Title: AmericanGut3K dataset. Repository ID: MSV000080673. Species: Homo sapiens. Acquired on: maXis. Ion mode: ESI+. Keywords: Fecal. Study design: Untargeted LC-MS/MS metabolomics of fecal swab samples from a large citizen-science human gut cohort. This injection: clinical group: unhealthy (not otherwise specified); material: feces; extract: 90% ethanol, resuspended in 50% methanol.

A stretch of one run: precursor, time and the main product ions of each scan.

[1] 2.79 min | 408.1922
Product m/z	I(rel)
408.1922	10000
349.1830	5244
350.1873	946

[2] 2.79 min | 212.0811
Product m/z	I(rel)
212.0816	10000
161.0641	2408
183.0778	2334
139.0520	1415
103.0409	673
145.0164	519
126.0451	465
146.0376	440
207.0567	430
100.0298	396

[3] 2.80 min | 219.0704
Product m/z	I(rel)
219.0703	10000
190.0673	3071
168.0547	2617
161.0658	1810
139.0514	1421
146.0416	1244
181.0642	938
155.0462	599
148.0562	519
126.0445	407

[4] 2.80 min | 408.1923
Product m/z	I(rel)
408.1922	10000
349.1832	4435
350.1874	761

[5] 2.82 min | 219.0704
Product m/z	I(rel)
219.0706	10000
190.0670	3625
168.0551	2328
139.0514	1155
146.0417	1019
126.0450	764
161.0652	757
181.0616	481
155.0472	477
133.0317	391

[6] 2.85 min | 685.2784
Product m/z	I(rel)
415.2535	10000
133.0854	2563
416.2572	1917
89.0592	1890
177.1121	1207
271.0317	1014
156.0116	966
417.2594	318
221.1381	239

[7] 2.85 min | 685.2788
Product m/z	I(rel)
415.2538	10000
416.2566	1888
133.0857	1545
89.0593	1198
271.0318	735
177.1120	729
156.0114	537
417.2589	301
221.1380	294

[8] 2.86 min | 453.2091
Product m/z	I(rel)
453.2095	10000
451.2150	2463
393.2101	373
415.2495	110
394.2063	86
146.0859	66
192.0857	64
218.0450	60
416.2286	58
103.1402	56

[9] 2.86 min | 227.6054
Product m/z	I(rel)
205.0915	10000
183.0782	6618
207.0540	4651
161.0650	4257
163.0279	3284
145.0173	3008
139.0516	2720
189.0434	1144
181.0377	959
196.0827	832

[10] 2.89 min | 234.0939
Product m/z	I(rel)
234.0931	10000
183.0789	2157
161.0636	2076
205.0917	1160
146.0403	617
139.0539	532
207.0531	514
163.0269	484
189.0417	377
174.0734	344

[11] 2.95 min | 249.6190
Product m/z	I(rel)
227.1052	10000
233.0696	3744
207.0532	3557
205.0914	3498
161.0643	2513
163.0277	2349
189.0429	2342
145.0184	1794
183.0787	1369
139.0526	847

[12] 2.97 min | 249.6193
Product m/z	I(rel)
227.1053	10000
233.0697	6545
205.0906	5698
207.0544	4715
183.0797	4673
161.0645	3300
189.0440	3187
145.0190	2731
163.0274	2129
139.0520	1625

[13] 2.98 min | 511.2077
Product m/z	I(rel)
511.2097	10000
509.2205	6660
451.2154	976
233.0691	753
251.0797	695
207.0562	569
189.0411	460
277.0979	334
453.2075	334
324.1411	263

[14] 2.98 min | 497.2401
Product m/z	I(rel)
495.2417	10000
437.2362	1150
497.2421	623
438.2400	252

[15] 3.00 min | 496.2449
Product m/z	I(rel)
496.2449	10000
437.2361	5202
438.2403	931

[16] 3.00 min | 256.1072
Product m/z	I(rel)
256.1058	10000
205.0910	1689
161.0660	1398
146.0411	1047
227.1021	1006
168.0544	719
203.0691	591
139.0515	562
196.0869	555
138.0315	520

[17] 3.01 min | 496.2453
Product m/z	I(rel)
496.2438	10000
437.2344	6855
438.2386	908

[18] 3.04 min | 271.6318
Product m/z	I(rel)
249.1173	10000
251.0791	4904
207.0544	4561
227.1043	3944
233.0691	3728
161.0641	3175
163.0278	3032
189.0421	2162
196.0845	2111
174.0726	1912

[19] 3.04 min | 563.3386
Product m/z	I(rel)
503.3063	10000
133.0858	2744
504.3127	2386
89.0591	2338
177.1110	1307
221.1368	724
505.3108	475
415.2565	302
353.2163	272
459.2771	259

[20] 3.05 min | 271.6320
Product m/z	I(rel)
249.1165	10000
233.0704	4200
227.1059	3775
161.0650	3398
183.0788	3270
251.0800	3004
207.0510	2540
205.0901	2098
189.0431	2002
163.0289	1741

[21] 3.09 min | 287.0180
Product m/z	I(rel)
285.1098	10000
156.0115	9741
168.0544	2583
287.0179	2330
203.0742	2273
108.0442	1722
234.0944	1592
159.0491	1531
92.0494	1458
285.0207	1384

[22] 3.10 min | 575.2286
Product m/z	I(rel)
572.3206	10000
575.2263	2922
573.3263	2321
571.3221	1925
517.2228	696
555.2272	567
572.2292	563
573.2039	528
277.0839	454
547.3362	450

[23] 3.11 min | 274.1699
Product m/z	I(rel)
89.0590	10000
133.0857	7681
102.0674	2710
155.0989	2284
177.1101	2034
124.0808	2006
80.0545	1569
221.1391	585
134.0892	545
90.0644	534

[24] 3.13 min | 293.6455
Product m/z	I(rel)
271.1307	10000
233.0701	5565
207.0537	3760
163.0289	3339
249.1179	2827
145.0176	2797
251.0803	2562
277.0957	2562
189.0431	2151
161.0648	1902

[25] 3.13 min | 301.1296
Product m/z	I(rel)
301.1319	10000
147.0384	5962
235.0900	4169
203.0749	4101
204.0714	4012
182.0607	3568
160.0462	3481
138.0298	3436
183.0800	3346
181.0613	2970

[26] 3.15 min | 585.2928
Product m/z	I(rel)
583.2941	10000
525.2891	1299
585.2947	1210
526.2917	358

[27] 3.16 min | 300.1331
Product m/z	I(rel)
300.1336	10000
177.1144	1202
168.0535	1058
227.1110	873
218.0978	809
203.0741	761
89.0622	657
249.1164	633
173.0802	617
183.0786	609

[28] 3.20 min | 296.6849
Product m/z	I(rel)
89.0594	10000
133.0856	8618
177.1120	3484
102.0675	2661
124.0808	2235
155.0993	2041
80.0544	2017
146.0936	1489
111.0729	707
90.0625	680

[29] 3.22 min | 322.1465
Product m/z	I(rel)
322.1469	10000
181.0623	1168
207.0535	964
271.1303	934
168.0529	707
163.0282	641
205.0935	623
159.0488	617
225.0859	545
89.0602	521

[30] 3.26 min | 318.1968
Product m/z	I(rel)
89.0590	10000
133.0856	9224
177.1121	4138
102.0674	2822
155.0991	2306
124.0807	2251
80.0543	1857
146.0949	1254
199.1271	561
111.0721	524

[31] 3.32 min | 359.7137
Product m/z	I(rel)
89.0589	10000
133.0857	7195
188.1031	5877
166.0907	5563
144.0764	4676
351.2019	4147
177.1109	3867
210.1162	2734
232.1307	2217
337.1696	1830

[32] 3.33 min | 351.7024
Product m/z	I(rel)
89.0595	10000
166.0901	6006
133.0851	5488
144.0777	5337
188.1032	3035
177.1129	2023
210.1176	1279
221.1394	1129
232.1313	814
175.0934	523

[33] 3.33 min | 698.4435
Product m/z	I(rel)
696.4373	10000
679.4115	2588
133.0855	2443
89.0592	2083
698.4420	909
177.1117	863
680.4145	851
87.0428	288
221.1389	253
681.4150	222

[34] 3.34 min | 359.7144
Product m/z	I(rel)
89.0590	10000
166.0898	7821
133.0855	6509
144.0770	5415
188.1039	4942
177.1108	3971
351.2001	3852
210.1183	3476
232.1294	3464
221.1370	1591

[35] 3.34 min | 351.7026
Product m/z	I(rel)
89.0592	10000
144.0771	6030
133.0858	5869
166.0898	4392
177.1126	3818
188.1027	1632
221.1410	1476
232.1275	898
210.1165	784
283.1772	633

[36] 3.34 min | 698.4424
Product m/z	I(rel)
696.4379	10000
679.4105	2722
133.0854	2595
89.0591	1989
698.4462	977
680.4124	757
177.1115	746
87.0430	392
221.1375	282
681.4166	229

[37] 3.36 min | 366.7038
Product m/z	I(rel)
133.0857	10000
89.0584	8915
144.0759	8111
103.0372	7631
166.0884	7631
210.1165	5262
195.0942	4457
177.1118	4336
211.1202	3735
173.0810	3614

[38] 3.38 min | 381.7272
Product m/z	I(rel)
89.0590	10000
133.0857	9385
373.2152	5107
166.0902	5044
188.1032	5044
177.1117	4229
144.0770	3018
210.1167	2800
362.7255	2275
362.2226	2094

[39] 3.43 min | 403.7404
Product m/z	I(rel)
89.0593	10000
133.0856	6826
395.2273	3755
177.1122	3433
384.2383	2983
188.1029	2742
166.0903	2435
210.1167	1902
384.7388	1797
144.0768	1749

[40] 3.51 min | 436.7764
Product m/z	I(rel)
133.0855	10000
89.0592	9888
177.1120	7798
221.1374	3557
199.1263	2920
155.0990	2329
428.2623	1495
265.1651	1455
243.1529	1372
435.2211	1143

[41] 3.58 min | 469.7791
Product m/z	I(rel)
133.0851	10000
89.0585	8545
177.1125	5723
221.1385	4250
155.0971	3352
199.1260	2905
102.0678	1792
458.7904	1417
450.2823	1293
144.0774	1212

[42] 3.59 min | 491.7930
Product m/z	I(rel)
133.0858	10000
89.0594	7397
177.1132	6235
483.2800	5566
480.8006	4009
491.7900	3992
483.7843	2827
166.0908	2795
188.1033	2690
210.1141	2546

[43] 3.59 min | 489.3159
Product m/z	I(rel)
133.0853	10000
89.0598	6934
483.2820	6880
221.1410	5718
480.8000	3562
177.1116	3154
472.2924	3123
166.0911	2822
188.1038	2350
481.3000	2220

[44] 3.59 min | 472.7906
Product m/z	I(rel)
133.0851	10000
89.0589	7827
177.1131	5127
155.0987	2778
199.1263	2590
221.1390	2546
124.0786	1437
102.0664	1368
243.1530	1025
80.0539	941

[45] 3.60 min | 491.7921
Product m/z	I(rel)
133.0849	10000
89.0593	9023
483.2811	4915
193.0489	3940
177.1107	3442
221.1386	2896
188.1032	2756
232.1298	2756
480.7993	2448
483.7839	2358

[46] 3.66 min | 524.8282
Product m/z	I(rel)
89.0592	10000
133.0857	9604
177.1125	7300
221.1385	3691
199.1255	2793
523.2702	2681
265.1657	1583
243.1531	1552
155.0986	1537
210.1155	1438

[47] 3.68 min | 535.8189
Product m/z	I(rel)
193.0492	10000
133.0851	3667
89.0586	3662
527.3083	2749
177.1130	2583
237.0790	2358
519.2413	2161
149.0229	1610
524.8290	1517
221.1341	1428

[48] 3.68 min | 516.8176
Product m/z	I(rel)
133.0855	10000
193.0505	9092
89.0597	7080
177.1122	4768
199.1257	2671
221.1413	2444
149.0249	2074
80.0555	1895
117.0908	1621
155.1000	1609

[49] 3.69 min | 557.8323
Product m/z	I(rel)
89.0589	10000
549.3185	7573
133.0868	5742
177.1121	5640
557.8376	5073
546.8441	4133
549.8217	3857
547.3469	3601
221.1389	2000
254.1420	1917

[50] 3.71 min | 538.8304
Product m/z	I(rel)
133.0854	10000
177.1106	8823
89.0594	6084
221.1383	4626
155.0996	4272
193.0502	2607
199.1232	1764
146.0925	1560
175.0931	1241
265.1650	1232

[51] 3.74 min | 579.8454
Product m/z	I(rel)
193.0498	10000
89.0595	5239
579.8439	5005
133.0857	4358
177.1122	4087
571.3297	3289
563.2684	3152
237.0752	3020
571.8363	2211
149.0246	2032

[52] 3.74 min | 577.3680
Product m/z	I(rel)
193.0497	10000
89.0598	4990
133.0856	4536
237.0744	3181
568.8492	3123
563.2697	2700
177.1136	2402
571.3330	2396
149.0232	2227
569.3573	1943

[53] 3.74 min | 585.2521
Product m/z	I(rel)
585.2512	10000
582.3245	7256
582.8248	4739
583.3231	1825
193.0537	344
582.9138	319
177.1115	229
194.0556	213
565.2603	213
476.0132	184

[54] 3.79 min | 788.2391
Product m/z	I(rel)
208.0432	10000
788.2410	9009
629.1976	6216
271.0766	5972
182.0254	4458
143.0798	4307
487.1281	3821
333.0892	3484
166.0329	3071
646.1643	3071

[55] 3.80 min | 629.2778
Product m/z	I(rel)
629.2799	10000
626.3495	7490
626.8546	6279
627.3562	2549
133.0846	573
415.8976	242
624.3398	225
625.8816	212
89.0602	191
160.0514	191

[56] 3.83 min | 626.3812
Product m/z	I(rel)
623.0309	10000
133.0850	3960
89.0589	3789
177.1121	3572
624.0350	2922
221.1364	1790
243.1505	1167
199.1242	1141
623.8739	988
624.3730	936

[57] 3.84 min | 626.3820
Product m/z	I(rel)
623.0317	10000
624.0325	2830
89.0582	2397
133.0856	2296
177.1112	1377
541.0117	1259
394.9655	636
199.1252	601
622.0321	565
265.1636	521

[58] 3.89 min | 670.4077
Product m/z	I(rel)
177.1112	10000
89.0584	9805
133.0848	7510
667.8958	4893
221.1390	3635
124.0797	2944
155.0998	2922
243.1477	2771
199.1285	2727
668.3977	2598

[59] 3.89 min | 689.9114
Product m/z	I(rel)
689.9106	10000
133.0855	5610
687.4338	4175
678.9214	3420
687.2842	3313
89.0607	2651
687.9381	2480
221.1346	2034
193.0459	1864
177.1143	1541

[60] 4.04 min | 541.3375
Product m/z	I(rel)
89.0579	10000
133.0855	8550
177.1118	7427
102.0687	3196
538.2756	3145
124.0809	2452
144.0764	2159
146.0971	2073
166.0870	2039
221.1377	1935

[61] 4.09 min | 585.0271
Product m/z	I(rel)
133.0850	10000
89.0593	5854
177.1113	5615
221.1389	4194
166.0918	3721
146.0949	3269
210.1157	2891
155.1013	2844
102.0680	2417
199.1279	2228

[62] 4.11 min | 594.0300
Product m/z	I(rel)
133.0854	10000
89.0588	8101
177.1119	7075
124.0801	2786
243.1522	2393
221.1349	1863
155.0981	1794
265.1645	1726
168.1063	1606
210.1230	1384

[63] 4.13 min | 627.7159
Product m/z	I(rel)
89.0589	10000
177.1138	9438
133.0858	8130
624.0400	7358
166.0906	4451
199.1297	3591
221.1383	3472
155.0989	3442
210.1163	3206
466.3211	3206

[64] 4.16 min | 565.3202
Product m/z	I(rel)
565.3215	10000
143.0800	2573
422.1386	985
160.0419	976
89.0587	878
133.0847	515
423.1454	488
253.1091	470
333.0970	435
501.1267	435

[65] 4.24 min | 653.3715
Product m/z	I(rel)
653.3705	10000
199.1251	603
415.9661	410
624.3024	410
210.1169	398
477.8318	398
164.1020	387
176.0891	387
303.1307	375
307.1953	375

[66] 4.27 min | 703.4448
Product m/z	I(rel)
144.1015	10000
544.3486	5640
508.3234	2568
526.3357	2487
158.1176	2109
558.3635	1930
127.0746	1710
545.3500	1506
527.3439	1181
703.4440	1008

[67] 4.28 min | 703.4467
Product m/z	I(rel)
144.1015	10000
544.3482	6226
508.3276	3181
526.3378	2661
545.3510	2544
127.0750	1781
158.1161	1671
558.3600	1554
83.0489	1021
509.3282	978

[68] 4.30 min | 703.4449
Product m/z	I(rel)
144.1016	10000
544.3488	4839
508.3274	2737
526.3373	2212
558.3632	1759
545.3505	1482
158.1174	1425
127.0751	1262
703.4453	970
83.0482	945

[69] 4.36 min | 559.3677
Product m/z	I(rel)
158.1174	10000
116.1054	2871
123.0797	2114
522.3441	1680
540.3557	1267
559.3680	907
159.1213	682
233.1518	667
177.1170	585
116.0675	562

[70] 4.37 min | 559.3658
Product m/z	I(rel)
158.1165	10000
116.1069	2379
540.3518	2054
522.3481	1324
123.0810	809
559.3705	803
159.1215	650
408.2755	454
542.3507	448
89.0579	417

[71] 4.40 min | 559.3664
Product m/z	I(rel)
158.1169	10000
540.3533	3232
116.1080	2646
133.0848	2289
89.0582	2223
177.1123	2094
522.3453	2007
87.0444	1541
116.0678	1508
102.0676	1270

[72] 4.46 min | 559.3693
Product m/z	I(rel)
158.1172	10000
116.0703	1550
522.3397	1509
159.1205	1316
540.3532	939
133.0876	746
557.1703	687
116.1060	662
523.3465	562
541.3773	469

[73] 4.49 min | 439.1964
Product m/z	I(rel)
439.1949	10000
437.2395	2737
379.1676	1824
437.1775	1824
437.2740	1792
177.1398	1510
409.6882	1353
262.3305	1257
253.1031	1195
172.0885	1163

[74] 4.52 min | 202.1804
Product m/z	I(rel)
202.1814	10000
174.1839	3985
184.1677	2096
184.2050	780
155.9747	658
95.8853	589
156.9613	485
81.0711	399
86.0567	381
90.0531	329

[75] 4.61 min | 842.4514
Product m/z	I(rel)
842.4536	10000
584.3352	2321
113.0587	1733
743.4496	1466
406.8289	1200
529.2115	1147
244.1173	1040
327.1809	1040
353.1929	1040
537.5046	1040

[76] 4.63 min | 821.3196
Product m/z	I(rel)
821.3232	10000
817.3615	851
133.0857	768
386.0988	634
237.0764	613
385.0848	550
89.0576	540
430.1205	509
818.3595	498
168.1118	467

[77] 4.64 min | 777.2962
Product m/z	I(rel)
777.2948	10000
193.0539	1812
385.0920	1387
774.3328	906
184.0774	887
419.2235	850
194.0632	832
134.0921	758
732.3173	721
634.4390	665

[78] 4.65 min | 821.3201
Product m/z	I(rel)
821.3201	10000
386.0967	1169
133.0895	784
177.1075	696
385.0970	609
216.1215	572
349.1854	547
333.1558	535
430.1461	522
89.0568	497

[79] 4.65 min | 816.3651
Product m/z	I(rel)
816.3618	10000
385.0971	8945
429.1198	6055
258.1329	4111
193.0478	3999
799.3403	2834
419.2303	2722
133.0814	2666
341.0647	2500
558.3882	2333

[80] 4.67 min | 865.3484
Product m/z	I(rel)
865.3472	10000
862.3997	659
806.7743	557
385.0935	523
89.0569	466
823.0510	432
302.9020	421
640.0346	421
470.0437	398
861.3879	398

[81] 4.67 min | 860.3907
Product m/z	I(rel)
860.3893	10000
385.0927	7930
429.1168	3936
843.3707	2537
193.0494	2390
341.0626	2157
508.2767	1516
133.0809	1371
465.1901	1137
842.4319	1137

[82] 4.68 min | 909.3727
Product m/z	I(rel)
909.3687	10000
905.4276	1248
385.0815	951
386.0957	951
429.1203	803
237.0791	654
475.1459	594
193.0494	550
340.3145	550
620.0583	550

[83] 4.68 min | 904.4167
Product m/z	I(rel)
385.0908	10000
429.1168	6855
904.4210	5229
901.4546	2576
193.0506	2235
900.4683	2159
619.1313	1742
177.1119	1666
902.4697	1666
89.0588	1477

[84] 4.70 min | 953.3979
Product m/z	I(rel)
953.4020	10000
385.0909	1768
386.0911	1727
299.1313	1085
459.2151	1085
148.0640	1064
435.3333	1024
950.4553	923
141.0174	884
83.0471	763

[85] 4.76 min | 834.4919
Product m/z	I(rel)
258.1333	10000
129.0538	4395
241.1077	3909
259.1395	927
416.2360	742
832.5707	642
112.0734	627
601.0342	471
357.2923	457
383.0494	457

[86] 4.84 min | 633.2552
Product m/z	I(rel)
633.2522	10000
299.1404	5239
427.1499	1248
227.1168	1120
429.1583	1081
424.3673	888
441.3770	850
255.1130	837
203.1794	811
253.1243	798

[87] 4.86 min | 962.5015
Product m/z	I(rel)
507.1328	10000
331.1005	4753
445.1310	4495
962.5009	3335
427.1160	2261
415.1234	1760
489.1180	1610
508.1328	1560
299.0756	1393
379.0805	1209

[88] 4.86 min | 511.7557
Product m/z	I(rel)
500.2465	10000
500.7502	4768
501.2500	2369
491.2456	1498
481.0875	1249
279.0375	1005
425.0974	999
185.0119	700
261.0289	560
119.0852	487

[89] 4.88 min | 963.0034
Product m/z	I(rel)
507.1354	10000
963.0047	7065
445.1306	4204
331.1005	3289
508.1365	2539
427.1260	1455
85.0275	1174
299.0775	1037
415.1221	973
349.1165	916

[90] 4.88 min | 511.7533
Product m/z	I(rel)
500.2467	10000
500.7495	6567
481.0894	2269
261.0321	1678
501.2500	1582
491.2444	1495
279.0345	1069
293.0218	1035
425.1013	861
335.0294	713

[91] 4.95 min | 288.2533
Product m/z	I(rel)
288.2568	10000
88.0769	1716
270.2458	1517
243.1880	870
252.1999	870
130.0642	746
202.1090	746
157.0288	647
200.0412	647
75.0623	547

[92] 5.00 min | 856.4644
Product m/z	I(rel)
856.4667	10000
854.4477	1323
698.3784	740
298.1256	487
265.1499	342
680.3408	329
192.1443	285
252.1699	253
853.5419	253
405.2419	247

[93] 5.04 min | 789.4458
Product m/z	I(rel)
789.4407	10000
331.0607	3459
223.1584	989
309.1933	899
787.6894	787
481.3767	764
260.1507	742
274.2814	742
674.0701	719
355.1839	696

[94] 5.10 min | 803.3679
Product m/z	I(rel)
505.2132	10000
184.1560	6436
170.0466	5967
353.1945	5625
336.1686	4343
507.2095	3718
201.1819	3562
803.3587	2063
338.1544	1969
337.1712	1937

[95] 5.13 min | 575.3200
Product m/z	I(rel)
575.3234	10000
319.2599	1025
475.0308	925
460.8243	900
538.3290	900
151.1117	875
210.0944	825
221.1599	825
269.0353	825
217.1071	800

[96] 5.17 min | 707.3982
Product m/z	I(rel)
707.4012	10000
89.0595	934
525.2900	772
704.4695	718
205.0947	682
338.1818	664
207.0038	646
361.0271	629
539.6515	629
651.1765	592

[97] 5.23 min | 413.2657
Product m/z	I(rel)
413.2691	10000
411.1966	2058
411.3081	1307
357.1606	1114
351.1671	1041
123.1149	799
125.1293	775
411.2332	751
149.1271	726
275.1803	726

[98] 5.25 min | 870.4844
Product m/z	I(rel)
870.4826	10000
713.4003	991
712.3856	807
294.1313	719
537.3251	667
441.2523	658
536.3172	614
868.4499	588
524.2855	395
695.3835	395

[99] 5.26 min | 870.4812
Product m/z	I(rel)
870.4804	10000
712.3849	1183
694.3783	742
294.1292	632
713.3932	592
598.3192	567
312.1400	271
310.1233	261
524.2943	261
609.2933	241

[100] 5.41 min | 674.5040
Product m/z	I(rel)
674.5056	10000
357.1477	5225
184.0764	3745
175.1314	3540
657.4727	3401
118.0942	2302
117.0886	2200
359.1578	1649
365.0286	1443
233.1834	1409

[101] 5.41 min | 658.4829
Product m/z	I(rel)
117.0901	10000
175.1331	5635
233.1720	4597
101.0953	2479
291.2180	2479
616.1768	2183
655.3145	1567
115.0738	1440
349.2545	1398
557.1808	1398

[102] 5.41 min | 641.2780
Product m/z	I(rel)
639.2975	10000
641.2794	8149
199.1490	2710
581.2626	2054
521.2448	1603
579.2659	1512
519.2625	1310
133.0834	1083
401.1936	1038
129.0712	1016

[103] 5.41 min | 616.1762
Product m/z	I(rel)
616.1743	10000
498.1482	8530
499.1550	3669
557.1598	3083
245.9378	2593
212.9187	2290
540.0057	2150
289.9399	1869
199.1480	1682
287.9531	1682

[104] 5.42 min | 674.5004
Product m/z	I(rel)
674.5034	10000
184.0740	9341
175.1327	5498
117.0913	4875
357.1459	2769
291.2158	2438
359.1432	2067
345.1317	1901
672.4094	1901
371.7397	1736

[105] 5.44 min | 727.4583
Product m/z	I(rel)
415.2790	10000
416.2878	4272
433.2880	2307
725.3376	2157
335.1667	1731
358.2792	1278
357.2796	1250
335.2099	934
434.3056	934
703.2854	879

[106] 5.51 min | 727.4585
Product m/z	I(rel)
415.2831	10000
416.2835	3279
433.2930	1350
335.2211	616
357.2847	549
133.0851	542
725.3288	519
358.2851	467
664.2983	378
552.4384	341

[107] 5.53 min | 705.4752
Product m/z	I(rel)
357.2791	10000
358.2840	3518
375.2933	1120
195.1405	1090
357.1483	590
167.1072	583
339.2659	515
373.2695	493
371.1641	403
215.1803	381

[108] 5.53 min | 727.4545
Product m/z	I(rel)
415.2830	10000
433.2868	3394
416.2865	3357
667.3040	3086
725.3300	1553
357.2823	1227
413.2696	1155
328.2032	956
703.2951	884
713.8384	794

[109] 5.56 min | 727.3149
Product m/z	I(rel)
727.3195	10000
725.3312	5483
415.2816	2257
225.1641	2039
667.3058	1942
413.2649	1530
665.3336	1456
131.0820	1238
285.1880	1238
416.2768	1213

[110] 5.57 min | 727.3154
Product m/z	I(rel)
727.3107	10000
725.3341	9541
225.1647	2117
415.2766	1841
285.1837	1718
665.3116	1718
155.0876	1595
547.2626	1411
387.1544	1350
102.0679	1227

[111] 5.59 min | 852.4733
Product m/z	I(rel)
852.4661	10000
272.1478	1823
294.1287	1562
321.2505	1510
371.1565	1250
221.0988	1042
312.1370	1042
655.4014	1042
810.4176	1042
815.5209	989

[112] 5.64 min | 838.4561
Product m/z	I(rel)
838.4555	10000
662.3653	964
133.0848	822
510.2229	714
680.3587	655
504.2908	619
298.1250	607
833.9617	607
724.7286	524
405.2284	512

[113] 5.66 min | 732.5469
Product m/z	I(rel)
732.5516	10000
117.0908	4182
118.0919	2629
291.2232	2471
371.1682	2430
131.0696	2351
232.1235	1952
323.9098	1753
492.9808	1753
454.5570	1674

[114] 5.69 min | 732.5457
Product m/z	I(rel)
732.5529	10000
175.1346	1650
117.0906	1556
715.5247	1442
184.0735	1063
115.0733	873
291.2253	797
233.1758	778
297.1911	778
102.0655	702

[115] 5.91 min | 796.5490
Product m/z	I(rel)
796.5509	10000
221.1384	670
770.5549	518
794.9164	437
428.1716	427
792.5689	406
254.1051	396
149.0985	386
445.1700	386
713.3673	366

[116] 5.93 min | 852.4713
Product m/z	I(rel)
852.4746	10000
294.1283	2147
694.3853	1055
581.3304	953
580.3089	826
676.3679	801
850.4532	724
405.2210	712
221.1510	623
767.5011	623

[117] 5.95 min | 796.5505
Product m/z	I(rel)
796.5522	10000
793.6170	483
715.5136	378
794.0004	322
304.1713	298
558.3413	290
793.3643	290
794.5074	282
310.2116	274
451.2302	274

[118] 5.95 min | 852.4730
Product m/z	I(rel)
852.4711	10000
694.3778	950
580.3131	657
294.1249	556
133.0844	546
385.1757	510
733.3312	505
676.3649	470
89.0606	354
632.3699	338
